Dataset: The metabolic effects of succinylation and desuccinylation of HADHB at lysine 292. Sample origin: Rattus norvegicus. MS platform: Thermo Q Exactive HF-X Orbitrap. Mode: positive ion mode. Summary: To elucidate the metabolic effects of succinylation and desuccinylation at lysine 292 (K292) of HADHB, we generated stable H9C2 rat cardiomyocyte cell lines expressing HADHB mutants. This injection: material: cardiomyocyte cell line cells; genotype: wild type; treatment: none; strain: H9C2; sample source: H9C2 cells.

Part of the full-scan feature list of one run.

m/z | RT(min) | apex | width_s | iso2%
310.8749 | 0.83 | 1.6e6 | 4 | -
159.0274 | 0.83 | 1.5e6 | 8 | -
352.8010 | 0.84 | 5.2e6 | 14 | -
79.9903 | 0.84 | 4.3e6 | 11 | -
356.7975 | 0.84 | 3.1e6 | 13 | -
332.9237 | 0.84 | 2.6e6 | 4 | -
106.0459 | 0.84 | 2.6e6 | 10 | -
528.6676 | 0.84 | 2.5e6 | 4 | -
592.7076 | 0.84 | 2.4e6 | 8 | -
710.6163 | 0.84 | 1.9e6 | 8 | -
670.6282 | 0.84 | 1.8e6 | 9 | -
308.8781 | 0.84 | 1.6e6 | 4 | -
794.6118 | 0.84 | 1.5e6 | 7 | -
478.7020 | 0.84 | 1.5e6 | 7 | -
123.9719 | 0.86 | 7.0e6 | 14 | -
217.1044 | 0.86 | 3.6e6 | 9 | -
652.6556 | 0.86 | 3.1e6 | 8 | -
712.6134 | 0.86 | 2.5e6 | 9 | -
600.6638 | 0.86 | 2.3e6 | 4 | -
714.5882 | 0.86 | 2.3e6 | 7 | -
770.5612 | 0.86 | 2.1e6 | 6 | -
668.6285 | 0.86 | 2.0e6 | 7 | -
300.8153 | 0.86 | 1.5e6 | 7 | -
518.6732 | 0.87 | 4.0e6 | 6 | -
264.0144 | 0.87 | 3.0e6 | 8 | -
202.8567 | 0.87 | 2.4e6 | 4 | -
228.1289 | 0.87 | 2.2e6 | 13 | -
716.5814 | 0.87 | 2.1e6 | 8 | -
221.9134 | 0.87 | 2.1e6 | 13 | -
644.5843 | 0.87 | 2.1e6 | 4 | -
416.7324 | 0.87 | 1.9e6 | 4 | -
213.1099 | 0.87 | 1.6e6 | 11 | -
276.7887 | 0.87 | 1.6e6 | 4 | -
768.5788 | 0.87 | 1.4e6 | 7 | -
550.6524 | 0.87 | 1.3e6 | 4 | -
156.9638 | 0.87 | 1.3e6 | 7 | -
730.5694 | 0.87 | 1.2e6 | 6 | -
376.7323 | 0.88 | 5.7e6 | 5 | -
530.6511 | 0.88 | 4.1e6 | 4 | -
692.5500 | 0.88 | 3.6e6 | 6 | -
201.0882 | 0.88 | 3.3e6 | 15 | -
656.6244 | 0.88 | 3.0e6 | 4 | -
806.4773 | 0.88 | 2.4e6 | 4 | -
436.6878 | 0.88 | 2.4e6 | 4 | -
772.5628 | 0.88 | 2.4e6 | 4 | -
708.5264 | 0.88 | 2.0e6 | 4 | -
540.7047 | 0.88 | 1.9e6 | 3 | -
490.6515 | 0.89 | 8.4e6 | 5 | -
488.6557 | 0.89 | 7.2e6 | 5 | -
428.6978 | 0.89 | 6.0e6 | 5 | -
492.6464 | 0.89 | 5.3e6 | 6 | -
608.5636 | 0.89 | 3.9e6 | 4 | -
550.6041 | 0.89 | 3.7e6 | 6 | -
634.5893 | 0.89 | 3.6e6 | 6 | -
646.5751 | 0.89 | 3.1e6 | 4 | -
486.6558 | 0.89 | 2.8e6 | 4 | -
704.5348 | 0.89 | 2.7e6 | 4 | -
686.5680 | 0.89 | 2.6e6 | 4 | -
666.5273 | 0.89 | 2.6e6 | 4 | -
562.5850 | 0.89 | 2.4e6 | 4 | -
764.4894 | 0.89 | 2.4e6 | 4 | -
782.4421 | 0.89 | 2.2e6 | 4 | -
494.6459 | 0.89 | 2.1e6 | 4 | -
750.5132 | 0.89 | 2.1e6 | 4 | -
166.9341 | 0.89 | 1.9e6 | 7 | -
450.7119 | 0.89 | 1.6e6 | 4 | -
828.5309 | 0.89 | 1.5e6 | 7 | -
403.8166 | 0.89 | 1.4e6 | 5 | -
400.9841 | 0.89 | 1.3e6 | 5 | -
502.6327 | 0.89 | 1.3e6 | 4 | -
350.9854 | 0.91 | 2.2e6 | 4 | -
566.5813 | 0.91 | 2.2e6 | 4 | -
624.5361 | 0.91 | 1.9e6 | 3 | -
317.1142 | 0.91 | 1.8e6 | 13 | -
444.6718 | 0.91 | 1.8e6 | 4 | -
188.1755 | 0.92 | 3.6e6 | 7 | -
237.1462 | 0.92 | 1.7e6 | 8 | -
313.2355 | 0.93 | 2.7e6 | 15 | -
157.0841 | 0.93 | 1.4e6 | 6 | -
185.0419 | 0.93 | 1.4e6 | 7 | -
287.9929 | 0.93 | 1.2e6 | 5 | -
466.9199 | 0.94 | 9.9e6 | 2 | -
328.9529 | 0.94 | 7.0e6 | 2 | -
524.8780 | 0.94 | 6.7e6 | 2 | -
150.0141 | 0.94 | 3.6e6 | 6 | -
180.1473 | 0.94 | 3.3e6 | 13 | -
183.0625 | 0.94 | 2.2e6 | 8 | -
352.0552 | 0.94 | 1.8e6 | 5 | -
186.0753 | 0.94 | 1.0e6 | 12 | -
89.5072 | 0.96 | 1.1e7 | 3 | -
102.0344 | 0.96 | 1.0e7 | 3 | -
105.1107 | 0.96 | 9.2e6 | 4 | -
176.0405 | 0.96 | 8.4e6 | 3 | -
164.0080 | 0.96 | 8.0e6 | 5 | -
277.0619 | 0.96 | 8.0e6 | 4 | -
280.0927 | 0.96 | 7.1e6 | 5 | -
90.5265 | 0.96 | 6.5e6 | 2 | -
155.9741 | 0.96 | 5.6e6 | 3 | -
98.0968 | 0.96 | 5.6e6 | 4 | -
140.0681 | 0.96 | 4.5e6 | 5 | -
